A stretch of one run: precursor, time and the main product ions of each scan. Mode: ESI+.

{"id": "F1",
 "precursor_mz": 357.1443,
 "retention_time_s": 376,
 "peaks": {"357.145": 1000, "115.118": 244, "339.275": 223, "332.290": 218, "337.269": 208, "157.190": 188, "315.160": 167, "229.965": 142, "313.174": 142, "314.189": 142, "332.203": 107, "333.347": 107, "130.884": 86, "130.927": 86}}

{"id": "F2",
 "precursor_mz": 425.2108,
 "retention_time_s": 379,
 "peaks": {"356.158": 1000, "322.327": 861, "355.159": 806, "137.130": 681, "406.027": 681, "419.781": 681, "378.245": 625, "423.339": 625, "358.157": 583, "422.342": 583, "363.135": 570, "358.930": 528, "333.158": 514, "357.147": 500}}

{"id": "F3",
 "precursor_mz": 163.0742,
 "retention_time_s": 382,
 "peaks": {"163.075": 1000, "107.043": 320, "106.036": 293, "105.032": 273, "143.989": 247, "119.092": 100, "119.137": 87, "105.903": 73}}

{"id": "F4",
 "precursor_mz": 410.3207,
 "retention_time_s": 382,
 "peaks": {"410.318": 1000, "371.165": 406, "279.147": 279, "345.979": 249, "206.146": 242, "247.237": 242, "185.103": 224, "297.222": 224, "252.058": 200, "342.368": 188, "341.220": 176, "98.947": 158, "372.165": 158, "367.232": 133}}

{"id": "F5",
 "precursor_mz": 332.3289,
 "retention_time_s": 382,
 "peaks": {"332.333": 1000, "119.087": 300, "315.068": 294, "277.083": 283, "130.838": 278, "189.223": 273, "291.879": 273, "105.065": 246, "130.016": 198, "149.060": 198, "312.279": 177, "132.900": 166, "239.106": 166, "119.055": 155}}

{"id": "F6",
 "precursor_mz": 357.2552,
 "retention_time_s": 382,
 "peaks": {"163.074": 1000, "105.032": 425, "267.275": 425, "355.270": 354, "182.107": 336, "203.191": 328, "240.209": 319, "216.182": 310, "205.193": 301, "288.925": 283, "184.946": 177}}

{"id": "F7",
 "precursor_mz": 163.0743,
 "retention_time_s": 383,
 "peaks": {"163.075": 1000, "105.032": 790, "92.878": 278, "123.042": 259, "121.085": 241, "106.036": 185}}

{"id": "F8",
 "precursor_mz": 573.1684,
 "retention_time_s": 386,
 "peaks": {"573.174": 1000, "305.211": 164, "450.209": 153, "239.090": 133, "287.121": 121, "220.050": 116, "257.130": 116, "257.966": 116, "279.141": 116, "173.081": 113, "389.883": 113, "427.260": 113, "474.069": 110, "149.058": 107}}

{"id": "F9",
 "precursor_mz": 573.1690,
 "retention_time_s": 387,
 "peaks": {"573.173": 1000, "429.675": 320, "380.947": 309, "80.007": 270, "288.164": 270, "341.066": 264, "293.187": 253, "193.044": 247, "426.233": 247, "569.818": 242, "375.189": 236, "428.150": 230, "370.964": 225, "567.336": 219}}

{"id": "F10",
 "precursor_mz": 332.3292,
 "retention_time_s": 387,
 "peaks": {"332.332": 1000, "330.340": 350, "312.334": 304, "294.316": 229, "293.217": 200, "128.951": 196, "250.934": 196, "276.149": 196, "117.067": 188, "103.039": 183, "103.057": 183, "136.115": 179, "313.346": 175, "119.087": 154}}

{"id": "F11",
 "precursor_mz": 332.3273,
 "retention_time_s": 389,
 "peaks": {"332.326": 1000, "330.330": 920, "119.081": 400, "312.680": 265, "85.980": 245, "288.772": 240, "294.172": 240, "119.096": 235, "128.958": 215, "117.074": 210, "294.319": 195, "165.120": 185, "312.324": 175, "214.231": 165}}

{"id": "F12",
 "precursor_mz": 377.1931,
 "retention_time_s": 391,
 "peaks": {"297.238": 1000, "298.238": 366, "338.709": 323, "268.082": 290, "357.133": 268, "101.908": 251, "297.163": 235, "355.086": 202, "339.285": 180, "282.198": 164, "377.192": 164, "301.374": 131, "300.149": 126, "301.208": 44}}

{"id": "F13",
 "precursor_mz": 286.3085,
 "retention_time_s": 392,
 "peaks": {"286.311": 1000, "154.069": 214, "226.855": 199, "284.332": 168, "264.128": 31}}

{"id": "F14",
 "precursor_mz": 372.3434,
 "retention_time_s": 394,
 "peaks": {"372.347": 1000, "283.265": 565, "284.258": 355, "217.753": 333, "206.836": 319, "169.126": 290, "352.331": 290, "233.221": 283, "179.002": 275, "181.055": 275, "230.977": 275, "313.061": 268, "265.015": 261, "284.282": 261}}

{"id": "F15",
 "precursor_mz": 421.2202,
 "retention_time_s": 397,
 "peaks": {"341.266": 1000, "342.264": 409, "192.119": 220, "132.096": 175, "289.030": 164, "158.961": 161, "265.164": 161, "419.238": 150, "272.155": 143, "365.121": 140, "170.020": 136, "243.803": 129, "343.271": 129, "341.190": 126}}

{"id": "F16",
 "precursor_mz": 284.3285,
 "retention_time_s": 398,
 "peaks": {"284.332": 1000, "199.227": 108, "232.999": 97, "247.234": 92, "113.096": 86, "81.984": 74, "98.012": 74, "123.949": 67, "282.797": 58, "140.861": 56, "253.954": 47, "265.254": 47, "245.135": 34}}

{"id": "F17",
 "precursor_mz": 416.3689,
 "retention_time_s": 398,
 "peaks": {"416.369": 1000, "297.274": 437, "314.213": 310, "101.060": 304, "319.279": 297, "414.269": 266, "206.112": 260, "231.225": 253, "303.201": 240, "397.314": 234, "214.086": 203, "414.358": 177, "298.281": 165, "414.314": 165}}

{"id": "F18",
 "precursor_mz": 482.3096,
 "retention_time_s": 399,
 "peaks": {"482.309": 1000, "283.266": 327, "163.047": 226, "223.137": 214, "337.092": 202, "244.090": 198, "473.246": 187, "317.208": 175, "136.922": 171, "76.015": 167, "227.196": 163, "204.108": 156, "371.274": 152, "407.266": 152}}

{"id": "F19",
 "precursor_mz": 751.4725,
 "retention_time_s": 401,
 "peaks": {"751.478": 1000, "589.410": 324, "716.426": 289, "730.498": 260, "255.227": 249, "357.152": 249, "717.911": 243, "717.426": 225, "288.803": 220, "737.395": 220, "288.911": 214, "365.129": 214, "688.274": 214, "716.915": 208}}

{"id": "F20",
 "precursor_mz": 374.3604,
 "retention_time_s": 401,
 "peaks": {"374.360": 1000, "351.140": 404, "163.149": 363, "263.236": 343, "155.108": 294, "333.136": 281, "372.180": 281, "372.345": 274, "355.281": 240, "281.253": 233, "295.320": 226, "262.136": 219, "368.774": 164, "315.181": 130}}

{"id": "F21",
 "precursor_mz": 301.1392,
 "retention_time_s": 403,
 "peaks": {"301.140": 1000, "281.150": 218, "209.057": 208, "117.069": 183, "235.140": 183, "263.171": 183, "171.099": 172, "137.100": 169, "256.173": 166, "245.101": 141, "205.028": 137, "272.875": 137, "188.088": 134, "254.129": 134}}

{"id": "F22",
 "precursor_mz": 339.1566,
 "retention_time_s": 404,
 "peaks": {"337.104": 1000, "339.155": 665, "225.113": 438, "337.229": 404, "179.143": 370, "302.152": 301, "306.329": 301, "179.975": 281, "337.159": 247, "221.132": 240, "324.102": 233, "98.951": 212, "337.188": 212, "301.140": 205}}

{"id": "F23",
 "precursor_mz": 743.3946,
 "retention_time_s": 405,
 "peaks": {"483.365": 1000, "484.380": 398, "307.043": 215, "739.423": 192, "484.216": 180, "483.944": 176, "113.963": 165, "197.909": 161, "487.181": 161, "385.197": 157, "699.436": 157, "109.033": 153, "738.877": 153, "221.138": 142}}

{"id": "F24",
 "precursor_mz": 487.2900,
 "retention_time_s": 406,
 "peaks": {"407.336": 1000, "408.329": 529, "353.202": 466, "485.283": 414, "155.071": 391, "322.977": 293, "390.060": 293, "171.120": 281, "209.797": 276, "454.357": 264, "301.281": 259, "352.279": 259, "401.152": 259, "416.265": 253}}

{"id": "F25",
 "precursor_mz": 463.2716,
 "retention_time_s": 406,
 "peaks": {"463.274": 1000, "460.803": 532, "187.167": 418, "324.202": 404, "356.303": 404, "206.115": 397, "352.223": 354, "214.118": 347, "383.184": 340, "365.156": 319, "311.109": 305, "283.266": 284, "453.263": 284, "201.040": 277}}

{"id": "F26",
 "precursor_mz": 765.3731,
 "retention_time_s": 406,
 "peaks": {"765.376": 1000, "763.431": 654, "685.376": 519, "717.373": 500, "366.142": 481, "201.165": 452, "761.928": 452, "547.217": 433, "365.129": 423, "283.005": 414, "629.101": 394, "748.506": 394, "226.947": 385, "505.366": 365}}

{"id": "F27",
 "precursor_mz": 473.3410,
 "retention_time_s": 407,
 "peaks": {"473.347": 1000, "464.819": 346, "470.915": 330, "295.204": 303, "298.183": 265, "204.945": 232, "291.230": 232, "437.312": 227, "435.333": 222, "337.945": 200, "457.302": 184, "331.173": 178, "429.365": 178, "435.283": 162}}

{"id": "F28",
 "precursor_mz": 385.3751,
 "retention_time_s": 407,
 "peaks": {"385.378": 1000, "334.208": 349, "383.196": 329, "324.321": 290, "261.061": 257, "219.171": 243, "373.229": 243, "329.239": 237, "254.123": 224, "343.979": 224, "233.969": 217, "367.175": 217, "383.269": 204, "279.220": 197}}

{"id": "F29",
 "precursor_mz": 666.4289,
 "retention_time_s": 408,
 "peaks": {"666.433": 1000, "184.075": 819, "199.120": 150, "166.066": 136, "186.131": 124, "225.191": 122, "354.131": 122, "633.632": 122, "479.982": 119, "243.148": 115, "190.048": 112, "223.159": 112, "663.901": 112, "98.986": 110}}

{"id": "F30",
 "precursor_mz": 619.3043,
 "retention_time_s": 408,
 "peaks": {"619.311": 1000, "371.156": 266, "585.875": 186, "500.367": 163, "504.689": 150, "617.424": 136, "142.940": 127, "320.147": 127, "401.213": 127, "413.133": 122, "335.246": 116, "440.235": 116, "499.350": 116, "171.055": 114}}

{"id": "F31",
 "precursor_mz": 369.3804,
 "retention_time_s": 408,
 "peaks": {"202.185": 1000, "227.866": 843, "348.190": 781, "310.359": 734, "367.137": 640, "121.101": 625, "324.329": 609, "304.975": 593, "323.719": 593, "342.313": 562, "212.798": 547, "325.946": 547, "272.247": 531, "325.325": 531}}

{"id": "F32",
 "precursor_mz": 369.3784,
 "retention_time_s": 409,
 "peaks": {"115.086": 1000, "329.202": 1000, "331.173": 1000, "353.191": 885, "283.256": 865, "367.130": 846, "367.289": 769, "308.817": 750, "317.177": 750, "265.164": 731, "327.194": 712, "215.997": 692, "356.070": 673, "299.256": 654}}

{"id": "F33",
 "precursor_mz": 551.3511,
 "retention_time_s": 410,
 "peaks": {"551.353": 1000, "478.325": 142, "337.105": 131, "475.314": 126, "239.133": 115, "444.542": 115, "516.611": 115, "548.815": 113, "473.336": 108, "516.942": 108, "215.083": 105, "259.167": 97, "123.066": 94, "530.799": 94}}

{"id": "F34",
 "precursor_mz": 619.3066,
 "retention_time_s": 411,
 "peaks": {"619.314": 1000, "499.361": 473, "605.292": 425, "432.327": 363, "562.396": 349, "585.382": 343, "133.087": 336, "617.349": 329, "305.128": 315, "438.357": 308, "442.329": 308, "472.125": 308, "617.406": 308, "371.232": 301}}

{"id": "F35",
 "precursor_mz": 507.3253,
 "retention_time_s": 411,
 "peaks": {"507.326": 1000, "294.876": 155, "98.056": 153, "135.049": 140, "160.912": 137, "341.253": 130, "261.978": 124, "505.440": 124, "505.301": 122, "188.022": 119, "379.147": 119, "435.226": 119, "421.226": 111, "505.471": 111}}

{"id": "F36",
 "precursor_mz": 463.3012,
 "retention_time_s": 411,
 "peaks": {"463.304": 1000, "351.223": 179, "253.130": 139, "111.039": 125, "461.264": 125, "439.287": 119, "392.923": 116, "425.706": 114, "369.868": 99, "460.392": 99, "159.074": 97, "440.172": 97, "443.259": 91, "367.258": 88}}

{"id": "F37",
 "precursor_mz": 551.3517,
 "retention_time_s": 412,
 "peaks": {"551.358": 1000, "199.096": 102, "549.379": 91, "127.045": 85, "276.166": 75, "135.042": 74, "144.075": 70, "100.946": 69, "134.100": 67, "178.121": 65, "519.354": 63, "156.870": 62, "278.984": 61, "519.828": 61}}

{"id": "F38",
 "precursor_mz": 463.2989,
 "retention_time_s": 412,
 "peaks": {"463.302": 1000, "161.855": 99, "311.183": 81, "293.152": 74, "188.066": 71, "250.169": 66, "273.193": 66, "278.997": 63, "321.270": 61, "352.174": 56, "419.169": 56, "223.137": 55, "230.128": 55, "157.060": 53}}

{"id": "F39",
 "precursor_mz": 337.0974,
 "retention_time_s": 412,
 "peaks": {"276.857": 1000, "238.958": 980, "221.135": 878, "335.185": 755, "191.004": 673, "246.265": 612}}

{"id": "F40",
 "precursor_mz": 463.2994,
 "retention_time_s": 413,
 "peaks": {"199.126": 1000, "337.180": 983, "376.844": 862, "174.209": 845, "351.227": 845, "188.102": 827, "461.153": 759, "424.230": 742, "121.967": 724, "405.225": 724, "127.035": 707, "362.192": 638, "294.165": 586, "171.058": 552}}

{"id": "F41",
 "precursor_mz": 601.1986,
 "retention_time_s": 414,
 "peaks": {"601.204": 1000, "557.358": 165, "233.079": 147, "509.174": 136, "597.386": 133, "525.238": 127, "564.367": 127, "158.966": 124, "280.863": 124, "599.392": 124, "163.109": 118, "599.533": 118, "302.138": 115, "313.163": 106}}

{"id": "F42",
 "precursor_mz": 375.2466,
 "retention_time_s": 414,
 "peaks": {"375.249": 1000, "353.775": 271, "335.283": 261, "225.212": 239, "373.358": 234, "135.005": 192, "298.132": 149, "311.295": 138, "371.182": 138, "301.139": 117, "130.993": 112, "337.129": 90, "217.260": 32}}

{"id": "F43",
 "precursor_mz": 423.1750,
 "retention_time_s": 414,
 "peaks": {"423.176": 1000, "421.279": 493, "167.093": 465, "159.082": 380, "409.278": 366, "420.281": 359, "315.082": 310, "362.157": 296, "380.769": 296, "175.019": 275, "251.130": 275, "384.186": 260, "421.365": 253, "404.244": 239}}

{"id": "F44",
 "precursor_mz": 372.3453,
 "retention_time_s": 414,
 "peaks": {"372.349": 1000, "311.291": 365, "344.947": 314, "353.266": 289, "255.231": 264, "219.068": 258, "370.381": 251, "170.985": 176, "289.274": 170, "319.296": 151, "134.992": 38}}

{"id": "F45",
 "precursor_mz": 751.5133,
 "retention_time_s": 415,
 "peaks": {"751.518": 1000, "641.820": 244, "305.135": 225, "649.198": 211, "654.808": 202, "748.479": 197, "409.697": 188, "413.197": 183, "147.118": 174, "562.350": 169, "647.348": 169, "749.514": 169, "288.154": 160, "567.284": 160}}

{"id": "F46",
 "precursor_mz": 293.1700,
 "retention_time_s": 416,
 "peaks": {"293.172": 1000, "143.002": 322, "99.040": 290, "181.050": 290, "291.234": 270, "274.149": 257, "160.007": 250, "255.899": 230, "115.963": 184}}

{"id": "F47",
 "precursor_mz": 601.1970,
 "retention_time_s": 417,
 "peaks": {"601.204": 1000, "337.100": 213, "105.035": 181, "157.107": 170, "283.152": 152, "436.771": 137, "286.164": 134, "481.173": 130, "286.262": 119, "576.068": 119, "306.893": 116, "479.171": 105, "563.412": 105, "379.837": 101}}

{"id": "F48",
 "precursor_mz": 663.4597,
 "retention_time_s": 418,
 "peaks": {"663.465": 1000, "181.168": 175, "660.356": 154, "529.819": 142, "504.532": 139, "425.210": 133, "654.976": 130, "448.875": 127, "652.869": 124, "483.288": 112, "661.477": 109, "163.083": 106, "644.879": 106, "661.418": 106}}

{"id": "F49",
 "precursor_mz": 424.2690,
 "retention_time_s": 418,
 "peaks": {"424.270": 1000, "421.275": 188, "353.161": 170, "358.180": 146, "383.110": 143, "293.173": 137, "339.190": 134, "337.349": 125, "356.897": 125, "250.181": 122, "365.129": 122, "340.210": 112, "133.084": 88, "288.925": 85}}

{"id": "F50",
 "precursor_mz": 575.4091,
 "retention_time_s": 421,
 "peaks": {"575.415": 1000, "263.124": 238, "348.304": 226, "512.327": 222, "473.038": 206, "286.868": 202, "417.314": 202, "569.252": 190, "571.772": 185, "148.116": 149, "453.157": 149, "550.140": 149, "413.310": 145, "541.848": 141}}

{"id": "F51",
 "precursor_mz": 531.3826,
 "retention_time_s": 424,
 "peaks": {"531.386": 1000, "337.103": 134, "108.894": 113, "348.378": 108, "207.093": 106, "392.891": 106, "263.126": 99, "277.159": 96, "491.226": 96, "365.696": 92, "399.309": 92, "339.736": 89, "428.100": 89, "126.831": 87}}

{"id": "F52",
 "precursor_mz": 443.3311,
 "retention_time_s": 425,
 "peaks": {"443.334": 1000, "441.308": 189, "419.255": 176, "271.066": 169, "132.861": 163, "300.894": 156, "160.993": 153, "235.134": 153, "385.176": 150, "208.856": 140, "157.102": 136, "372.257": 133, "393.322": 130, "265.248": 126}}

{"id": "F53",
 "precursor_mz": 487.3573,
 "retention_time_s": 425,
 "peaks": {"487.363": 1000, "464.219": 234, "453.806": 180, "248.092": 147, "373.294": 137, "402.845": 130, "485.351": 126, "448.247": 119, "315.778": 115, "422.395": 115, "312.079": 108, "355.237": 108, "251.897": 101, "425.317": 97}}

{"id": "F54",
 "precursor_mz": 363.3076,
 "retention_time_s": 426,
 "peaks": {"363.312": 1000, "195.126": 564, "360.353": 402, "361.215": 393, "103.938": 367, "177.108": 367, "213.053": 367, "133.097": 350, "361.268": 350, "169.189": 333, "319.279": 333, "234.889": 316, "107.072": 308, "298.248": 308}}

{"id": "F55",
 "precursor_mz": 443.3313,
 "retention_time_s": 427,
 "peaks": {"443.332": 1000, "309.195": 116, "232.134": 107, "383.188": 98, "384.182": 98, "425.337": 87, "267.851": 80, "325.310": 75, "438.770": 75, "301.267": 73, "209.132": 66, "241.169": 61, "419.985": 59, "439.450": 50}}

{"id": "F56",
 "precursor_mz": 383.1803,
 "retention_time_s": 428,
 "peaks": {"383.182": 1000, "314.195": 235, "171.021": 230, "257.305": 211, "376.840": 211, "339.809": 206, "341.209": 186, "287.199": 172, "342.224": 172, "343.407": 167, "381.013": 157, "299.167": 152, "381.188": 147, "255.848": 74}}

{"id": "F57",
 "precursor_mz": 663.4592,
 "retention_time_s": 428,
 "peaks": {"663.463": 1000, "569.271": 154, "503.807": 148, "521.318": 139, "283.280": 136, "631.453": 136, "175.082": 130, "481.364": 127, "117.069": 121, "376.249": 121, "527.228": 121, "135.049": 118, "338.230": 118, "557.855": 115}}

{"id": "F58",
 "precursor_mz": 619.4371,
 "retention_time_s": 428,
 "peaks": {"619.440": 1000, "189.094": 164, "551.424": 161, "321.259": 131, "499.546": 131, "597.356": 131, "294.910": 121, "476.086": 121, "617.369": 121, "285.219": 115, "385.158": 115, "544.789": 108, "406.740": 105, "283.259": 102}}

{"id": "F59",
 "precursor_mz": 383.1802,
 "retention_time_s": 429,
 "peaks": {"383.180": 1000, "279.227": 307, "371.681": 258, "224.931": 233, "169.862": 215, "241.800": 209, "360.232": 196, "381.293": 190, "375.416": 178, "381.367": 129, "381.262": 123, "344.216": 92, "296.872": 55}}

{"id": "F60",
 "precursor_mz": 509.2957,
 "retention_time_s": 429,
 "peaks": {"509.297": 1000, "506.824": 296, "454.183": 174, "448.184": 151, "263.242": 134, "507.322": 122, "349.256": 114, "352.313": 100, "461.329": 100, "399.158": 97, "255.234": 91, "299.219": 91, "310.762": 91, "507.370": 91}}

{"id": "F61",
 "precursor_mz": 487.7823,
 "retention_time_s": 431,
 "peaks": {"280.046": 1000, "97.067": 852, "204.196": 852, "433.317": 833, "485.298": 833, "232.960": 796, "427.314": 778, "329.875": 759, "365.228": 741, "450.344": 704, "453.361": 685, "226.953": 666, "243.878": 629, "158.961": 611}}

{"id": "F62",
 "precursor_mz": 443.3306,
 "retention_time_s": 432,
 "peaks": {"443.334": 1000, "434.917": 101, "387.125": 97, "123.115": 88, "386.182": 86, "427.358": 84, "440.305": 80, "310.814": 78, "285.128": 76, "353.127": 76, "409.269": 76, "235.164": 74, "189.061": 69, "441.185": 69}}

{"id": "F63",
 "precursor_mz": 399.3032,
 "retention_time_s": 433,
 "peaks": {"399.305": 1000, "336.340": 177, "311.319": 151, "311.290": 148, "271.853": 135, "229.114": 129, "273.088": 125, "340.301": 125, "357.193": 122, "288.921": 119, "396.934": 116, "195.135": 109, "391.142": 109, "111.115": 106}}

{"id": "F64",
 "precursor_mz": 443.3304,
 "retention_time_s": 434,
 "peaks": {"443.332": 1000, "313.067": 113, "277.288": 102, "320.310": 96, "328.188": 85, "441.182": 85, "323.220": 79, "329.173": 79, "216.012": 77, "255.233": 73, "381.899": 73, "409.076": 73, "148.148": 69, "360.780": 67}}

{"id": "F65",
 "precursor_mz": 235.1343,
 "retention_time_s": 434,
 "peaks": {"235.133": 1000, "135.056": 669, "233.188": 471, "119.085": 397, "197.025": 380, "233.087": 331, "191.171": 314, "220.889": 314, "187.117": 306, "195.124": 215, "218.159": 149, "125.893": 50}}

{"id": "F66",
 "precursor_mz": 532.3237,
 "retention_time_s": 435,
 "peaks": {"532.326": 1000, "496.255": 248, "222.932": 244, "431.268": 198, "409.149": 179, "95.081": 172, "192.928": 156, "530.295": 156, "157.102": 153, "311.295": 145, "425.251": 137, "427.236": 137, "503.946": 137, "199.117": 126}}

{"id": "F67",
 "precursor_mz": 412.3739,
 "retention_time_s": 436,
 "peaks": {"412.375": 1000, "393.388": 267, "157.085": 256, "408.794": 250, "311.297": 239, "371.354": 239, "409.760": 227, "410.316": 216, "376.372": 205, "351.972": 199, "365.227": 199, "255.237": 193, "341.150": 188, "370.338": 182}}

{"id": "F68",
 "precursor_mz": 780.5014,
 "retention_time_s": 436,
 "peaks": {"777.520": 1000, "777.468": 462, "377.899": 419, "645.813": 402, "145.094": 385, "718.524": 385, "747.867": 376, "726.345": 359, "193.119": 350, "511.340": 350, "762.768": 350, "720.130": 342, "753.468": 342, "778.450": 333}}

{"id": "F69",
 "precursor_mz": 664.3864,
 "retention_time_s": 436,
 "peaks": {"473.375": 1000, "226.953": 981, "501.366": 887, "661.470": 811, "321.391": 773, "662.391": 773, "466.334": 755, "532.345": 717, "529.928": 660, "225.074": 642, "649.429": 642, "581.022": 604, "420.858": 585, "524.439": 566}}

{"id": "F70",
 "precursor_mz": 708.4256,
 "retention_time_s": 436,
 "peaks": {"708.419": 1000, "706.459": 543, "706.892": 535, "705.399": 491, "705.451": 483, "365.124": 474, "642.386": 448, "633.170": 431, "706.422": 422, "375.292": 414, "670.521": 405, "683.852": 405, "659.046": 388, "283.255": 379}}

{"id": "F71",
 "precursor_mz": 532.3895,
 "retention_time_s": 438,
 "peaks": {"532.389": 1000, "311.302": 177, "252.172": 170, "515.838": 170, "530.409": 170, "352.712": 163, "437.524": 163, "473.073": 156, "473.215": 149, "176.983": 138, "530.350": 138, "188.121": 135, "365.091": 135, "501.487": 125}}

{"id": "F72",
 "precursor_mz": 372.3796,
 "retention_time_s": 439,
 "peaks": {"372.385": 1000, "354.377": 579, "194.202": 252, "370.251": 218, "218.788": 208, "355.378": 208, "315.022": 163, "183.102": 144, "273.181": 144, "355.312": 124, "324.761": 119, "185.079": 30}}

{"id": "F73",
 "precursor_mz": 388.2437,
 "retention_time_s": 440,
 "peaks": {"388.244": 1000, "366.363": 109, "88.912": 107, "298.754": 89, "302.225": 73, "274.142": 71, "276.216": 69, "335.214": 69, "148.109": 65, "197.008": 63, "273.961": 63, "305.170": 63, "375.428": 63, "277.335": 43}}

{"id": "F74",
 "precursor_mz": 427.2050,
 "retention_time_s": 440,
 "peaks": {"194.108": 1000, "281.126": 979, "425.220": 979, "205.136": 958, "358.357": 958, "379.139": 854, "425.272": 854, "205.039": 812, "387.188": 771, "425.329": 771, "364.727": 750, "311.317": 708, "345.143": 666, "365.959": 666}}

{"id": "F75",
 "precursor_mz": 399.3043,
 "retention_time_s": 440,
 "peaks": {"399.306": 1000, "332.969": 179, "248.783": 170, "302.218": 135, "397.771": 130, "365.270": 127, "289.155": 121, "395.381": 112, "280.269": 109, "283.263": 109, "357.198": 109, "384.206": 109, "397.256": 95, "394.930": 92}}

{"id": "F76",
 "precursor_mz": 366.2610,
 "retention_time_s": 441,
 "peaks": {"364.749": 1000, "186.933": 967, "166.119": 850, "176.106": 834, "149.138": 817, "351.111": 750, "194.125": 683, "212.131": 683, "364.346": 650, "341.257": 633, "323.235": 617, "332.261": 617, "364.301": 617, "350.269": 567}}

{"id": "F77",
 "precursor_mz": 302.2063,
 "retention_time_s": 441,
 "peaks": {"302.207": 1000, "129.066": 347, "272.290": 250}}

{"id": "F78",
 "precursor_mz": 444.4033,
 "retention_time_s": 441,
 "peaks": {"444.407": 1000, "311.295": 518, "442.762": 100, "333.234": 90, "388.353": 87, "416.932": 77, "421.067": 76, "427.965": 76, "261.045": 74, "99.048": 71, "337.093": 71, "312.291": 64, "252.065": 62, "261.103": 62}}

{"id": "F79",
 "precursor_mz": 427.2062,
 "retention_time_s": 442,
 "peaks": {"427.205": 1000, "244.146": 215, "168.114": 199, "331.801": 188, "380.917": 180, "142.933": 172, "251.127": 169, "336.856": 169, "311.307": 157, "117.958": 153, "257.267": 153, "158.964": 138, "209.115": 138, "186.783": 134}}

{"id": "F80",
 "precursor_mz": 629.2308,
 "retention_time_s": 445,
 "peaks": {"629.233": 1000, "591.940": 500, "617.636": 319, "288.925": 306, "492.865": 292, "589.304": 278, "425.304": 271, "483.305": 271, "284.913": 264, "417.309": 264, "611.385": 257, "261.102": 250, "592.388": 250, "392.347": 236}}

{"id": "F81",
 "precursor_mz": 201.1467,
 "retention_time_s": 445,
 "peaks": {"201.147": 1000, "129.109": 518, "114.093": 464, "133.031": 373}}

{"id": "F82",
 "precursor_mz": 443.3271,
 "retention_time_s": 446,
 "peaks": {"443.333": 1000, "441.798": 117, "284.698": 103, "356.904": 101, "325.314": 97, "171.146": 91, "107.961": 87, "311.288": 87, "434.295": 79, "295.194": 77, "213.198": 75, "287.310": 75, "312.307": 75, "432.750": 75}}

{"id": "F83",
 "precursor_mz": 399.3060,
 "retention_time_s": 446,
 "peaks": {"399.309": 1000, "207.108": 194, "139.003": 177, "268.268": 170, "351.670": 159, "397.220": 156, "209.218": 134, "307.867": 131, "240.184": 127, "396.387": 127, "397.275": 120, "313.173": 106, "350.160": 106, "381.367": 88}}

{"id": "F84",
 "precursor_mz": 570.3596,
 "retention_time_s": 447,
 "peaks": {"570.359": 1000, "221.135": 260, "316.858": 240, "96.019": 236, "567.642": 236, "355.240": 231, "534.316": 231, "217.146": 226, "430.912": 221, "374.191": 212, "568.436": 212, "311.292": 202, "226.947": 197, "561.798": 197}}

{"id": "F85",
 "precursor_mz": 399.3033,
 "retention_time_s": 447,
 "peaks": {"399.309": 1000, "268.771": 206, "311.299": 178, "377.208": 178, "229.193": 150, "329.246": 150, "379.314": 150, "375.690": 142, "397.422": 138, "371.719": 121, "397.303": 117, "271.187": 93, "378.248": 93, "397.255": 93}}

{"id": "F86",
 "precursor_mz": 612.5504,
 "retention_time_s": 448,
 "peaks": {"612.554": 1000, "255.242": 656, "365.148": 418, "226.953": 410, "294.937": 385, "455.359": 369, "584.343": 369, "132.171": 361, "255.224": 344, "462.248": 344, "524.823": 344, "340.871": 336, "436.069": 336, "536.284": 328}}

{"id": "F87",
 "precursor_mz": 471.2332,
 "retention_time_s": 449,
 "peaks": {"471.234": 1000, "387.196": 185, "245.111": 181, "288.946": 181, "270.981": 170, "389.463": 170, "137.004": 162, "243.111": 155, "147.118": 143, "427.384": 143, "444.484": 143, "469.177": 143, "415.247": 140, "469.466": 140}}

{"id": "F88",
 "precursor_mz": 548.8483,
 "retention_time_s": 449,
 "peaks": {"545.882": 1000, "548.855": 933, "547.120": 879, "439.751": 703, "546.678": 703, "263.146": 626, "545.320": 549, "233.011": 538, "546.919": 538, "512.319": 516, "387.874": 494, "531.350": 494, "237.109": 461, "226.951": 440}}

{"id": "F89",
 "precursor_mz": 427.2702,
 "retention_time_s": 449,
 "peaks": {"425.207": 1000, "289.904": 629, "347.311": 629, "382.947": 509, "330.374": 454, "295.704": 444, "151.095": 426, "254.062": 407, "261.106": 398, "311.290": 398, "425.346": 398, "148.121": 389, "301.150": 389, "291.203": 370}}

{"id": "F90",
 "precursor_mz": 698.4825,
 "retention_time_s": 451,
 "peaks": {"696.014": 1000, "117.089": 513, "311.293": 443, "362.105": 417, "681.493": 417, "309.980": 409, "473.337": 391, "604.217": 391, "108.092": 374, "667.151": 374, "694.476": 365, "628.652": 356, "676.669": 356, "678.156": 356}}

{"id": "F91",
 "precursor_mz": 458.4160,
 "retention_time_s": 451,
 "peaks": {"458.417": 1000, "340.322": 541, "431.265": 331, "265.174": 314, "103.055": 302, "241.253": 285, "306.771": 238, "340.265": 227, "339.325": 221, "441.330": 221, "196.057": 215, "323.224": 209, "406.344": 209, "123.113": 203}}

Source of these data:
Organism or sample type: Homo sapiens
Acquired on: maXis
Extract: ethanol-water (1:1)
Method: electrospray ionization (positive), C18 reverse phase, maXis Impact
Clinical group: healthy
Material: skin swab
Study: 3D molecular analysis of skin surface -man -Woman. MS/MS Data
